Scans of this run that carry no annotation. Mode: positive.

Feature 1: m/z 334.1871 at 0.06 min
97.055(26); 99.065(21); 101.124(29); 113.100(23); 115.135(24); 149.096(26); 156.979(15); 167.100(16); 169.144(20); 171.147(25); 270.996(15); 298.969(21); 316.089(44); 317.122(100)

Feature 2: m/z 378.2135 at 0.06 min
97.064(56); 99.044(88); 115.075(63); 123.080(59); 172.819(42); 274.909(41); 279.007(45); 332.269(47); 354.926(47); 360.111(100)

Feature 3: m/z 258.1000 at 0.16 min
126.164(2); 183.120(2); 185.148(2); 196.237(2); 199.250(3); 199.936(3); 213.235(4); 214.985(2); 216.195(3); 223.104(6); 231.119(2); 240.120(13); 241.112(100); 248.163(2)

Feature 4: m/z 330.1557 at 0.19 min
169.207(11); 183.086(5); 186.017(18); 207.173(8); 244.901(11); 253.118(11); 256.212(6); 258.076(7); 267.253(8); 271.170(7); 285.240(5); 295.142(21); 312.280(31); 313.161(100)

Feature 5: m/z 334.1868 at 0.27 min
97.059(32); 99.106(18); 101.028(28); 113.106(22); 115.025(16); 123.124(18); 149.117(23); 157.113(20); 167.107(19); 169.096(27); 171.048(39); 299.166(22); 316.310(35); 317.139(100)

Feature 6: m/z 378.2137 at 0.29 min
97.065(52); 99.044(100); 101.060(36); 114.078(30); 138.995(32); 141.093(59); 142.098(39); 173.807(29); 224.222(38); 267.110(31); 341.726(39); 360.115(51)

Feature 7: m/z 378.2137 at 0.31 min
97.083(23); 99.038(23); 111.099(20); 115.095(24); 157.161(25); 293.145(16); 296.809(18); 318.103(25); 336.087(18); 337.142(16); 342.245(15); 343.096(35); 360.224(100); 361.176(90)

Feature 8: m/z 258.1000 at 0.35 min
180.984(2); 186.112(4); 194.249(2); 195.145(2); 196.826(3); 198.184(3); 200.155(4); 213.202(5); 214.197(3); 216.030(3); 223.010(7); 226.122(3); 240.303(22); 241.091(100)

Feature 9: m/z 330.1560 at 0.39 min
169.118(4); 186.135(4); 207.218(3); 244.938(1); 253.135(4); 254.136(1); 256.273(3); 270.184(2); 272.188(2); 285.750(2); 295.219(3); 312.219(6); 313.205(28); 330.157(100)

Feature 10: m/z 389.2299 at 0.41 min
269.056(14); 301.237(12); 304.124(9); 315.092(9); 317.162(12); 329.004(32); 331.121(38); 344.972(20); 353.106(12); 357.070(9); 361.181(11); 371.247(81); 372.206(100); 389.226(88)

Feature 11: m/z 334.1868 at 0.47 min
97.075(35); 99.085(17); 101.055(39); 109.067(29); 113.060(27); 115.112(21); 149.081(30); 157.147(21); 167.016(20); 169.116(22); 171.168(39); 299.100(17); 316.209(30); 317.181(100)

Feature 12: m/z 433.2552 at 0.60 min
141.114(16); 275.241(25); 289.276(18); 313.133(19); 318.997(25); 320.874(37); 322.956(27); 328.990(16); 345.256(30); 373.020(32); 375.094(19); 391.324(18); 415.145(87); 416.250(100)

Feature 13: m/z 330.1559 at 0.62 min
186.074(11); 207.254(9); 213.251(4); 244.859(5); 253.293(12); 256.173(7); 267.124(10); 270.094(6); 272.220(13); 285.204(5); 286.038(4); 295.121(11); 312.380(23); 313.194(100)

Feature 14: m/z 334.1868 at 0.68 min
97.079(49); 99.088(28); 101.124(32); 109.124(18); 113.025(32); 115.094(28); 123.098(24); 149.053(34); 167.152(23); 169.142(32); 171.042(36); 299.274(24); 316.172(41); 317.113(100)

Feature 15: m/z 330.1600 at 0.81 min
183.172(5); 186.131(10); 207.136(9); 230.170(5); 253.172(16); 255.135(6); 267.228(8); 270.172(6); 272.275(9); 284.106(5); 286.141(7); 295.215(21); 312.094(39); 313.112(100)

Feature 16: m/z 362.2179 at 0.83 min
97.089(9); 98.997(12); 101.114(10); 113.114(11); 123.079(8); 157.101(9); 277.169(6); 299.043(10); 302.069(11); 303.111(7); 327.057(17); 344.232(29); 345.200(100); 362.217(16)

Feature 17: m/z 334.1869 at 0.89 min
99.031(13); 101.043(32); 109.146(18); 113.085(31); 115.115(17); 123.094(15); 149.072(13); 167.074(14); 169.131(26); 171.059(29); 257.232(12); 299.034(30); 316.227(34); 317.211(100)

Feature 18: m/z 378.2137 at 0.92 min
97.065(84); 99.044(100); 101.060(47); 113.061(44); 123.080(52); 126.903(37); 141.091(51); 210.089(37); 254.130(39); 302.682(44); 320.192(38); 325.942(41); 360.109(61); 360.174(42)

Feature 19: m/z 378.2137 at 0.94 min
97.091(43); 99.107(55); 101.119(24); 111.067(43); 112.972(23); 115.109(31); 123.052(22); 156.920(16); 292.943(16); 317.888(44); 337.276(17); 343.241(69); 360.243(100); 361.190(86)

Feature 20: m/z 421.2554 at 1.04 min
277.157(12); 321.257(11); 323.073(7); 333.174(14); 337.162(7); 359.261(9); 361.218(38); 363.212(26); 375.265(12); 385.274(14); 386.194(9); 393.195(9); 403.195(100); 404.219(21)

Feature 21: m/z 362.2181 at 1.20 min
97.113(11); 99.070(12); 101.123(11); 113.088(8); 115.119(10); 157.051(12); 215.201(8); 277.096(6); 285.156(6); 302.085(8); 303.094(9); 327.223(18); 344.218(28); 345.155(100)

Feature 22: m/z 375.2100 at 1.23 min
255.150(12); 271.280(14); 287.187(18); 290.006(12); 291.080(14); 297.195(17); 315.111(52); 317.156(24); 319.118(26); 329.277(18); 333.193(17); 339.104(28); 357.181(100); 358.202(99)

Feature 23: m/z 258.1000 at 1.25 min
97.135(4); 146.169(2); 186.197(2); 188.170(2); 191.196(2); 199.088(2); 199.946(2); 208.091(1); 211.198(3); 213.121(3); 217.099(3); 223.147(7); 240.200(16); 241.136(100)

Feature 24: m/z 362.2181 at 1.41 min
99.135(13); 111.143(5); 115.096(7); 157.106(12); 285.181(7); 299.163(8); 302.137(10); 303.047(10); 305.269(6); 316.908(6); 320.832(6); 327.255(12); 344.292(27); 345.140(100)

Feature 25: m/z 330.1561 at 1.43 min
167.101(7); 169.115(13); 186.061(9); 207.139(17); 253.081(12); 258.164(4); 267.120(12); 270.144(13); 271.029(7); 272.272(9); 285.136(7); 295.055(12); 312.291(22); 313.096(100)

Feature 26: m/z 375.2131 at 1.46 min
183.017(10); 287.037(13); 290.779(12); 315.226(18); 317.034(25); 318.006(11); 319.105(27); 329.162(14); 331.222(23); 333.160(15); 339.114(15); 347.031(11); 357.217(100); 358.200(53)

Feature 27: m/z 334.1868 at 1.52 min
97.027(35); 101.042(34); 109.119(18); 113.034(28); 115.036(32); 123.139(16); 149.136(29); 157.111(18); 169.106(25); 171.001(25); 257.065(21); 299.147(22); 316.039(48); 317.134(100)

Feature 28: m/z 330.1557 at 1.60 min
169.167(8); 186.090(8); 207.217(15); 245.106(6); 253.200(7); 255.097(5); 256.317(5); 258.123(4); 267.279(7); 271.053(7); 272.259(8); 295.239(10); 312.129(19); 313.218(100)

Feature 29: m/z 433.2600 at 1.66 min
275.186(19); 289.190(18); 313.286(15); 319.071(14); 320.941(27); 329.160(16); 345.260(21); 348.042(13); 373.104(53); 375.147(31); 389.147(21); 397.191(18); 415.152(100); 416.260(79)

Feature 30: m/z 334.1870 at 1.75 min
97.063(29); 99.069(18); 101.033(34); 109.135(23); 113.077(36); 115.143(26); 149.110(18); 157.080(19); 167.134(27); 169.072(26); 171.105(38); 299.208(18); 316.187(31); 317.223(100)

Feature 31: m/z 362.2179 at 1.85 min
97.134(9); 99.029(14); 101.107(10); 113.145(6); 123.053(8); 157.183(6); 232.095(7); 277.064(7); 285.159(8); 302.333(7); 303.143(7); 327.278(16); 344.250(25); 345.134(100)

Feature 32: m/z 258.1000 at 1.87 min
113.074(3); 129.172(3); 168.120(3); 169.046(3); 177.108(3); 182.090(2); 212.060(4); 213.188(6); 216.163(5); 216.949(4); 223.227(11); 230.195(2); 240.231(26); 241.197(100)

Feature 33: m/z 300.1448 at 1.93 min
166.149(1); 185.082(1); 229.126(1); 237.172(1); 240.156(2); 241.093(2); 244.142(1); 254.087(3); 255.164(1); 258.953(1); 264.241(2); 282.288(11); 283.124(22); 300.143(100)

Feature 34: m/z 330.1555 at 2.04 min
169.120(8); 207.123(14); 213.038(4); 252.092(5); 253.085(16); 267.017(7); 270.280(17); 271.070(5); 285.247(7); 287.147(5); 294.097(7); 295.171(11); 312.023(26); 313.181(100)

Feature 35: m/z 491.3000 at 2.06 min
115.855(44); 136.038(40); 141.000(43); 164.921(76); 204.047(38); 213.905(49); 331.258(42); 371.164(100); 403.177(52); 422.382(46); 451.998(44); 476.383(56)

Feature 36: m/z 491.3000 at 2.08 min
371.123(35); 393.136(17); 403.209(14); 406.108(13); 430.401(13); 431.131(38); 432.087(16); 433.159(43); 435.208(14); 447.175(20); 455.248(15); 456.188(14); 473.163(100); 474.126(59)

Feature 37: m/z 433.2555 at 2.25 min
127.126(21); 275.203(16); 289.290(13); 313.076(27); 321.106(22); 323.017(23); 334.992(31); 373.288(14); 375.283(15); 387.277(13); 388.708(11); 398.226(11); 415.216(88); 416.359(100)

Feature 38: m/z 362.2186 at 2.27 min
97.130(7); 99.136(8); 109.145(8); 111.017(4); 113.127(5); 139.128(4); 157.148(10); 232.064(6); 243.104(4); 299.242(9); 318.252(4); 327.116(14); 344.138(24); 345.158(100)

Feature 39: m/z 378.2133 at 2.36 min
97.065(69); 99.044(92); 106.050(69); 115.076(55); 123.081(77); 131.070(45); 137.098(54); 141.091(54); 142.100(67); 172.036(47); 249.042(56); 336.092(39); 360.112(100); 360.243(38)

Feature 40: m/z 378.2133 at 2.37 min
97.089(13); 99.118(39); 106.064(10); 113.105(20); 115.128(17); 123.141(20); 157.115(16); 248.153(16); 315.173(14); 318.181(12); 343.261(12); 346.276(12); 360.225(100); 361.240(58)

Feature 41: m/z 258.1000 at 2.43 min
113.139(3); 180.098(3); 195.010(4); 200.091(3); 212.239(3); 213.139(8); 214.130(3); 216.933(3); 223.176(6); 226.193(4); 228.020(3); 230.096(5); 240.197(27); 241.112(100)

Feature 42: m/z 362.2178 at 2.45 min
97.108(10); 99.062(14); 111.081(8); 113.132(17); 123.156(8); 157.105(7); 302.061(8); 303.066(6); 317.296(6); 319.263(6); 327.226(14); 330.250(9); 344.235(29); 345.157(100)

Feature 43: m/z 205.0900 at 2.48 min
62.920(6); 134.158(2); 135.153(14); 143.153(4); 145.135(16); 147.193(17); 149.123(73); 159.122(19); 160.095(8); 161.168(23); 163.198(41); 177.186(49); 187.072(100); 188.124(80)

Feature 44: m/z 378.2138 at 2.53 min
97.065(34); 99.044(36); 128.954(100); 141.091(21); 150.015(41); 157.811(18); 206.790(19); 220.065(21); 252.807(22); 296.954(31); 318.036(30); 326.759(20); 360.179(21); 363.056(19)

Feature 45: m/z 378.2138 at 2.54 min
99.050(22); 115.055(16); 123.119(14); 157.083(14); 248.085(21); 292.953(47); 296.215(18); 297.031(19); 318.015(31); 320.065(18); 334.212(18); 343.185(24); 360.196(100); 361.201(50)

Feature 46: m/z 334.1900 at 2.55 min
97.065(90); 99.044(59); 101.059(38); 109.064(23); 113.060(53); 115.075(43); 123.082(23); 128.954(82); 131.071(48); 164.921(57); 169.087(43); 176.066(100); 316.189(36); 321.987(46)

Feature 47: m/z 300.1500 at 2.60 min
157.084(1); 166.087(1); 300.146(100)

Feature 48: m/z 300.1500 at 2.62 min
199.163(5); 200.064(7); 218.179(12); 224.234(4); 239.114(6); 240.125(5); 242.194(10); 254.140(8); 264.079(6); 265.159(9); 268.265(13); 272.111(5); 282.132(36); 283.098(100)

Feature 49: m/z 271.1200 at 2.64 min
111.107(16); 122.969(26); 137.111(25); 155.155(16); 171.072(54); 183.221(11); 187.012(42); 188.126(9); 189.076(100); 197.152(33); 211.145(11); 225.141(14); 239.071(44); 253.071(46)

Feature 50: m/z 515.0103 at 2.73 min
104.992(31); 123.042(2); 128.954(4); 181.085(3); 186.996(100); 195.100(1); 253.141(1); 255.121(1); 267.123(2); 268.897(2); 268.999(47); 325.163(1); 350.896(1); 383.204(4)

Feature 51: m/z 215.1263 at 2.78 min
141.174(5); 153.172(4); 155.172(10); 157.147(4); 158.173(3); 159.026(2); 165.188(4); 169.171(13); 171.085(3); 173.073(16); 179.181(11); 187.137(4); 197.076(53); 215.123(100)

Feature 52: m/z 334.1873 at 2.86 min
97.106(51); 99.054(20); 101.121(49); 113.145(30); 115.115(34); 149.061(26); 155.096(13); 157.096(13); 167.059(27); 169.171(22); 171.145(46); 299.035(34); 316.266(56); 317.113(100)

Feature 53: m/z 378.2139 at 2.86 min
97.065(16); 99.045(27); 113.059(17); 115.076(29); 125.061(11); 128.954(100); 141.092(22); 145.825(10); 211.763(12); 216.240(12); 297.261(10); 360.116(15)

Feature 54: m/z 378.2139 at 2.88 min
97.047(20); 99.048(33); 111.129(17); 113.102(21); 115.147(24); 123.089(17); 141.111(15); 248.252(20); 290.262(15); 296.025(18); 318.145(42); 343.269(37); 360.204(100); 361.134(90)

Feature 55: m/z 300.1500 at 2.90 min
168.181(4); 170.123(3); 226.124(3); 239.205(3); 241.265(4); 243.272(4); 254.177(6); 255.310(5); 256.218(5); 265.223(4); 271.197(4); 272.115(5); 281.984(38); 283.113(100)

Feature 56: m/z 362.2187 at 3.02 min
97.035(8); 99.056(8); 113.094(7); 115.102(7); 123.165(7); 157.087(10); 285.171(6); 302.066(7); 303.121(6); 319.217(9); 326.112(10); 327.158(22); 344.082(28); 345.103(100)

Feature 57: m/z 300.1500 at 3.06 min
181.104(5); 199.187(4); 203.219(6); 210.038(4); 218.044(3); 236.271(4); 240.179(7); 254.166(3); 256.179(5); 258.073(4); 264.312(3); 268.137(5); 282.189(36); 283.144(100)

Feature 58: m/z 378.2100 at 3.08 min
97.064(62); 99.044(100); 101.060(37); 113.059(35); 123.081(51); 135.053(33); 141.091(55); 156.081(43); 194.160(30); 227.263(33); 236.004(32); 357.299(31); 368.756(33); 375.674(31)

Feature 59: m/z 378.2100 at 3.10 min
97.055(34); 99.099(33); 111.150(16); 113.117(18); 115.018(18); 123.133(24); 248.026(16); 314.732(19); 318.125(23); 319.090(23); 334.105(17); 343.268(31); 360.201(95); 361.213(100)

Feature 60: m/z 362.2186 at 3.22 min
97.120(6); 99.101(13); 111.115(5); 113.075(10); 123.160(5); 139.080(5); 157.129(12); 299.149(6); 302.242(6); 303.103(7); 319.175(6); 327.190(14); 344.216(33); 345.151(100)

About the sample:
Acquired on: LTQ Velos ETD
Study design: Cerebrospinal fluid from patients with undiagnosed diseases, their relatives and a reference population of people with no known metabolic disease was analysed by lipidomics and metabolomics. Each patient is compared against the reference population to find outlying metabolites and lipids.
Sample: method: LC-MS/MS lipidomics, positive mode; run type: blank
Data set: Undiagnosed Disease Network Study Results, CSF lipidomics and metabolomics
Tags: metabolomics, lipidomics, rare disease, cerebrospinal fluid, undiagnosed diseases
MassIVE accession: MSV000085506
